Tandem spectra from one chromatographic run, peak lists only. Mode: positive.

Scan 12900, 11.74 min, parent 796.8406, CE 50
84.0812 (777), 86.0970 (874), 110.0711 (999), 118.9070 (701)

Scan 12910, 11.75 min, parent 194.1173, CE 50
58.0652 (338), 107.0493 (216), 135.0440 (999), 167.9091 (76), 194.1174 (607)

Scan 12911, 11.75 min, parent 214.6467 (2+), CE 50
70.0650 (381), 84.0808 (999), 94.5310 (289), 135.6561 (225), 141.1647 (211), 152.0718 (288), 183.1513 (342), 200.2213 (248), 228.1703 (281), 294.2166 (366), 316.8184 (241), 416.9798 (223)

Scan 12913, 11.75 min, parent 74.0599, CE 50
46.0651 (999), 74.0600 (63)

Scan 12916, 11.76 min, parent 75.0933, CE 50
40.6929 (355), 41.2776 (330), 46.0650 (927), 47.0683 (999), 51.2284 (337), 67.1898 (292)

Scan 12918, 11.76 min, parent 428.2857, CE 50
70.0653 (999), 72.0811 (268), 94.1308 (256), 114.1523 (270), 428.2892 (577)

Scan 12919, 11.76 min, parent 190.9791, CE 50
44.5261 (813), 64.8274 (883), 67.2757 (902), 109.8810 (947), 123.8916 (958), 183.0257 (999)

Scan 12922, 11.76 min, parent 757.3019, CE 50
88.4097 (944), 110.6941 (906), 134.7332 (875), 361.3425 (999)

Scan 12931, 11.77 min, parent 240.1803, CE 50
50.7118 (763), 58.0650 (999), 78.1703 (717), 78.9736 (769), 123.8013 (756)

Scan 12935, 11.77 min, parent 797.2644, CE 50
84.0811 (318), 86.0964 (646), 91.0181 (272), 110.0711 (999), 129.1025 (485), 302.2211 (317), 411.7502 (345)

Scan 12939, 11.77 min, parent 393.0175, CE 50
51.9498 (311), 56.9557 (290), 78.8756 (359), 142.0612 (308), 142.9474 (583), 232.7920 (324), 251.1692 (358), 256.9805 (416), 322.2528 (999), 327.2438 (292)

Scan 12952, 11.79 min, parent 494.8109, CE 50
145.7587 (711), 228.4286 (999), 257.5664 (916)

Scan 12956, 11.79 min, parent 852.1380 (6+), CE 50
352.9221 (629), 793.3913 (628), 1140.3694 (661), 1155.7332 (622), 2488.8784 (676), 2727.0095 (603), 2766.5750 (691), 2869.1426 (656), 2877.1045 (699), 3891.9897 (738), 3953.4756 (624), 4038.5381 (673), 4810.1040 (999), 5112.7490 (703)

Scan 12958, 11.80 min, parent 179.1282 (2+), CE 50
59.0729 (99), 67.0541 (223), 70.0650 (421), 84.0807 (999), 85.0646 (164), 92.0781 (154), 124.0756 (111), 147.6124 (268), 152.0703 (312), 179.1286 (477), 183.1487 (155), 228.1703 (427), 229.1542 (281), 340.2218 (131)

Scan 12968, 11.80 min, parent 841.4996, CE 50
406.4340 (771), 416.1987 (909), 443.6425 (731), 445.1645 (740), 580.3986 (748), 588.9470 (999), 608.6367 (758), 614.2209 (831), 633.8823 (722), 679.5718 (951), 695.3073 (719), 716.0333 (711), 730.2171 (693), 744.6051 (838)

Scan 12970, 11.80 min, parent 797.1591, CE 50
84.0808 (675), 86.0965 (579), 88.6277 (452), 94.5802 (545), 103.5362 (603), 110.0714 (999), 114.7747 (630), 219.6366 (491)

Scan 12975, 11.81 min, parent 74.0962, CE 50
46.0650 (105), 74.0963 (999)

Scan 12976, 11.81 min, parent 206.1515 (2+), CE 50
58.0651 (354), 59.0729 (23), 60.0807 (107), 70.0650 (186), 84.0807 (361), 98.0962 (17), 128.1068 (50), 130.0866 (17), 138.0915 (30), 143.1542 (22), 183.1491 (28), 184.1565 (73), 206.1518 (999), 241.1545 (124)

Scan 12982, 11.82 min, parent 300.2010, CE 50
52.2111 (912), 63.7098 (749), 109.5386 (782), 124.3649 (755), 127.2156 (888), 278.4645 (999)

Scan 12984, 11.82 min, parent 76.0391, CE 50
54.6833 (843), 67.5047 (999)

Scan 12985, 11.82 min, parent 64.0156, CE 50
42.8385 (783), 44.4874 (786), 49.1721 (999), 56.3437 (901), 57.4292 (808)

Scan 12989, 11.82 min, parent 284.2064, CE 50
71.6410 (999), 96.4943 (932), 163.0654 (933), 223.4469 (986), 253.2100 (953)

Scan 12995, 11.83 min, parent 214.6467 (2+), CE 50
67.0544 (333), 70.0652 (404), 84.0806 (999), 90.0549 (299), 92.0785 (252), 110.0967 (185), 147.6124 (294), 152.0709 (474), 183.1494 (180), 214.6470 (330), 228.1709 (572), 294.2190 (410), 322.2114 (161), 357.2516 (349)

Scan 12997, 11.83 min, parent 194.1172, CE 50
58.0652 (292), 60.0810 (82), 107.0493 (306), 135.0440 (999), 194.1176 (733)

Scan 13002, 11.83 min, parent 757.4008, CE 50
96.0374 (923), 129.0166 (755), 355.7067 (999), 426.8209 (895), 452.9273 (975), 753.7962 (983)

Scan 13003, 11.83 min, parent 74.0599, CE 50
46.0650 (999), 74.0601 (51)

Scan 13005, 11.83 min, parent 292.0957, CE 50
51.0695 (459), 109.0760 (874), 123.9086 (498), 153.0656 (851), 168.1500 (999), 216.7846 (486), 217.2754 (588), 261.7216 (568)

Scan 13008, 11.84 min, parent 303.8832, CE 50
58.0651 (396), 91.0542 (999), 212.2373 (216), 244.9543 (36)

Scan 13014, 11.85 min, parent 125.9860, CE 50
55.9056 (363), 96.9875 (403), 108.0442 (999), 118.1003 (362)

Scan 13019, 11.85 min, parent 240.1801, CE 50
59.8070 (899), 74.1476 (999), 105.9370 (826), 235.0022 (798)

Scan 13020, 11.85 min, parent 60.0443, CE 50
42.0337 (25), 43.0178 (370), 60.0443 (999)

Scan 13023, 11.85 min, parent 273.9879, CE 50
64.7922 (999), 89.0172 (991)

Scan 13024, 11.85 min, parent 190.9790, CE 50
54.4654 (854), 68.6075 (784), 105.9629 (913), 121.1491 (997), 130.8545 (999), 131.6966 (972), 162.4353 (933), 164.4629 (993)

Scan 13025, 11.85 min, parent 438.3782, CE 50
73.6217 (999), 90.6237 (976), 366.5350 (962)

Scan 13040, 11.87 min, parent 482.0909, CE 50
62.8825 (618), 111.7630 (558), 137.0460 (999), 409.2435 (584)

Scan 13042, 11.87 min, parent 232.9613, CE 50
58.8460 (639), 60.6184 (611), 69.3516 (680), 71.7012 (681), 97.0285 (999), 116.9876 (700), 147.0645 (670)

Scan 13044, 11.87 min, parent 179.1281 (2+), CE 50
58.0650 (108), 60.0808 (106), 67.0541 (213), 70.0650 (446), 84.0807 (999), 85.0647 (139), 92.0780 (188), 147.6124 (261), 152.0704 (311), 179.1283 (396), 183.1494 (152), 228.1706 (390), 229.1542 (285), 340.2242 (162)

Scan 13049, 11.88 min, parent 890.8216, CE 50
729.4438 (999)

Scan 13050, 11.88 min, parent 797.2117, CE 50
84.0809 (884), 110.0712 (999), 349.9914 (469), 520.8922 (478)

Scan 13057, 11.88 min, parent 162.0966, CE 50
50.2595 (159), 71.1357 (192), 80.5045 (146), 115.0881 (999), 116.0710 (167), 125.3632 (158)

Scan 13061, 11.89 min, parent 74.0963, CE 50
46.0650 (109), 74.0964 (999)

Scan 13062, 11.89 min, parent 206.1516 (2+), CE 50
58.0651 (333), 59.0727 (24), 60.0808 (117), 67.0541 (20), 70.0651 (188), 84.0807 (343), 128.1067 (35), 138.0910 (49), 171.1498 (21), 183.1493 (52), 184.1572 (80), 206.1519 (999), 240.1702 (26), 241.1554 (112)

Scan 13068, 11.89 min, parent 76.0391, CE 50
40.0690 (995), 43.7424 (982), 54.7095 (978), 60.8189 (999), 63.1430 (890)

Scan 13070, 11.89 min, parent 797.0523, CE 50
84.0806 (655), 86.0961 (444), 89.8859 (329), 110.0714 (999), 120.0809 (332), 135.8672 (344), 151.1511 (363), 194.9318 (359)

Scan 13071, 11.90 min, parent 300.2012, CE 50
79.6331 (614), 89.0596 (999), 135.7525 (749)

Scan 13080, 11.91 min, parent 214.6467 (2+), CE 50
70.0651 (739), 84.0810 (999), 85.6052 (267), 90.0549 (461), 91.9246 (198), 140.2476 (223), 147.6125 (403), 152.0713 (396), 228.1695 (357), 273.5168 (252), 294.2179 (721), 357.2513 (266)

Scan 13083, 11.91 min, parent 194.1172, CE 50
58.0651 (369), 107.0493 (265), 135.0440 (999), 158.8958 (78), 194.1176 (444)

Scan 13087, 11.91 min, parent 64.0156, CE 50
44.7779 (857), 50.2283 (897), 52.0773 (999)

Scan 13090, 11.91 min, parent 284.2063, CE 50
58.0044 (999), 94.1155 (981), 101.9241 (958)

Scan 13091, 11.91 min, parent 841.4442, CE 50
110.0710 (999), 129.1022 (196), 141.4095 (180), 169.6816 (151), 174.6663 (160), 661.6593 (165)

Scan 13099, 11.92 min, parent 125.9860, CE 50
40.9228 (275), 49.0716 (301), 108.0448 (999)

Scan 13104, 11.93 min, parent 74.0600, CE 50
46.0650 (999), 74.0600 (49)

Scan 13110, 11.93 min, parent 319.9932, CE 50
62.6026 (860), 98.1606 (854), 109.6536 (999), 114.9719 (967), 123.4036 (976), 259.4922 (915), 289.2703 (889)

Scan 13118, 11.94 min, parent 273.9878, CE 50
71.7241 (961), 83.4555 (943), 86.8245 (898), 95.2413 (899), 127.4513 (999), 182.2069 (939)

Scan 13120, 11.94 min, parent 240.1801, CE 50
82.4793 (698), 102.1676 (643), 118.7141 (623), 126.2638 (702), 187.4380 (663), 228.4256 (999)

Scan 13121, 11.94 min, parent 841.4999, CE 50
514.9064 (816), 768.9683 (999)

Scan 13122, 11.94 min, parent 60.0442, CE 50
42.0337 (22), 43.0178 (345), 60.0443 (999)

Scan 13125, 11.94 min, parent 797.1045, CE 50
84.0809 (547), 86.0959 (434), 110.0712 (999), 159.1499 (325), 164.0894 (290)

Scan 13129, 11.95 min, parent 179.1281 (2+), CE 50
60.0806 (121), 67.0542 (245), 70.0651 (384), 84.0807 (999), 85.0651 (205), 92.0784 (256), 96.0810 (147), 147.6128 (289), 152.0707 (374), 179.1288 (271), 183.1483 (120), 228.1718 (375), 229.1540 (341), 340.2253 (94)

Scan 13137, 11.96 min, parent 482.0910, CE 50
63.2135 (922), 91.6710 (885), 96.3645 (811), 131.6997 (999), 169.9643 (925), 316.9258 (923)

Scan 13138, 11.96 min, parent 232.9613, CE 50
62.6526 (493), 75.2049 (568), 88.4307 (553), 97.0284 (999), 116.1412 (614), 121.3085 (548), 184.6449 (611), 198.7106 (660), 209.7320 (616)

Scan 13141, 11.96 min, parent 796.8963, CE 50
84.0806 (447), 91.0706 (346), 110.0712 (999), 165.8488 (386), 705.4581 (453)

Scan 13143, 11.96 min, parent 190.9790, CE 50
68.0306 (916), 75.8842 (998), 79.0117 (976), 134.0905 (999)

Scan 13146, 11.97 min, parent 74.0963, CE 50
46.0650 (102), 74.0964 (999)

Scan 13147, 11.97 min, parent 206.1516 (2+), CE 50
58.0650 (345), 59.0729 (28), 60.0806 (119), 70.0650 (177), 84.0806 (398), 84.5221 (30), 87.8550 (23), 128.1069 (40), 138.0920 (35), 143.1541 (27), 183.1484 (34), 184.1562 (51), 206.1518 (999), 241.1540 (124)

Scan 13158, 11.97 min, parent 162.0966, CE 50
41.4552 (76), 45.4790 (77), 87.0742 (115), 95.6524 (74), 115.0879 (999), 162.0977 (180)

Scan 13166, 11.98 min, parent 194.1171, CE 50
58.0652 (222), 107.0492 (288), 135.0440 (999), 194.1174 (446)

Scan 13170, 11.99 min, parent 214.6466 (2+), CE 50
50.2156 (877), 59.6014 (999), 94.7496 (974), 130.0322 (886)

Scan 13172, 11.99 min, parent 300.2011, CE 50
54.4852 (863), 66.7483 (995), 67.1316 (999)

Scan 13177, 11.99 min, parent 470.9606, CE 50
72.7826 (641), 105.2021 (717), 146.3748 (858), 159.0295 (999), 162.8625 (777), 205.3514 (862), 438.8781 (778)

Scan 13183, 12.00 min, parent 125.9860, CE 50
45.1780 (320), 45.2927 (342), 49.6149 (305), 50.8219 (298), 84.9598 (683), 108.0447 (999)

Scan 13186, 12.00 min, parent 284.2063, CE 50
55.3147 (701), 66.1140 (840), 128.8048 (999), 137.7590 (717), 219.0282 (787)

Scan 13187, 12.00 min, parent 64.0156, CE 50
41.5613 (874), 43.9500 (999), 46.7030 (920)

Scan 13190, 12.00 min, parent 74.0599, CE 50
46.0650 (999), 74.0602 (73)

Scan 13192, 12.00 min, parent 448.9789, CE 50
68.9244 (387), 76.0947 (406), 131.9555 (413), 137.0461 (999)

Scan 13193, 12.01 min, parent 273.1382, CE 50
74.9541 (303), 95.1372 (363), 167.0735 (380), 180.0808 (999)

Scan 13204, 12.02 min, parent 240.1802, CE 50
56.5101 (730), 59.2621 (828), 60.5118 (733), 68.8442 (999), 115.7928 (713), 181.7541 (933), 202.2319 (764), 228.4153 (796)

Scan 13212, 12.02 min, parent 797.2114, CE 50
84.0806 (453), 86.0962 (209), 110.0709 (999), 129.1028 (195)

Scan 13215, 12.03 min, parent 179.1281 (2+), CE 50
70.0653 (421), 81.7464 (259), 84.0806 (999), 85.0652 (378), 93.2789 (267), 152.0715 (353), 170.7809 (281), 229.1531 (313), 272.5830 (309)

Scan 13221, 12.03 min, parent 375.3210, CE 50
50.7809 (699), 54.0998 (639), 154.7382 (697), 192.6226 (674), 222.5170 (609), 228.4229 (999), 247.4884 (699)

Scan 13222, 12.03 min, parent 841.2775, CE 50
925.8569 (873), 982.0794 (999), 982.8800 (854), 3158.6062 (997)

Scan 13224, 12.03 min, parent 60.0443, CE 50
42.0336 (22), 43.0178 (358), 60.0443 (999)

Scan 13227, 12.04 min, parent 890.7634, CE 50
424.8048 (731), 503.6902 (731), 532.2112 (827), 535.8287 (869), 600.0955 (990), 670.3583 (999), 718.0106 (781), 739.6204 (777), 786.5731 (794), 796.2597 (846), 818.0670 (850), 888.9254 (823)

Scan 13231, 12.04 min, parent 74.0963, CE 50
46.0650 (108), 74.0963 (999)

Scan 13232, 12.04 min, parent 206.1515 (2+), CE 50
58.0651 (385), 60.0808 (115), 70.0649 (185), 84.0806 (434), 98.0964 (43), 128.1073 (56), 130.8349 (37), 138.0908 (61), 176.8968 (37), 184.1568 (105), 206.1519 (999), 229.3169 (43), 241.1549 (101), 271.2121 (41)

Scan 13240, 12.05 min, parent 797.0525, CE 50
459.7377 (999)

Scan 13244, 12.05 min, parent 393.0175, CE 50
71.9379 (293), 96.9062 (270), 116.9332 (268), 142.9481 (337), 143.0147 (275), 251.1687 (302), 322.2545 (999)

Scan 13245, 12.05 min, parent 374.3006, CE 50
73.8993 (999), 141.9509 (856)

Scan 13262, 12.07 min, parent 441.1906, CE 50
70.3713 (497), 127.0329 (999), 186.2483 (497), 294.1442 (671)

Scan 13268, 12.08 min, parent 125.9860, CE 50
48.7153 (246), 51.5437 (263), 52.8240 (302), 62.8533 (267), 108.0446 (999), 109.9337 (274)

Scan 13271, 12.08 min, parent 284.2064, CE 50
54.9620 (897), 61.0546 (855), 68.0272 (831), 77.0724 (999), 79.9786 (953), 89.1190 (919), 91.9638 (915), 93.0998 (848), 107.8610 (933), 121.9535 (974), 153.9296 (898), 185.0881 (991), 248.8512 (918), 258.8215 (973)

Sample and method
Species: Homo sapiens (uninfected)
Acquired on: Thermo Orbitrap Exploris 240
Run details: health: uninfected; time: 8 h; dose: 41 µM; material: red blood cells; chromatography: HILIC; Atlantis Premier BEH Z-HILIC (100 x 2.1mm, 1.7um)
Dataset: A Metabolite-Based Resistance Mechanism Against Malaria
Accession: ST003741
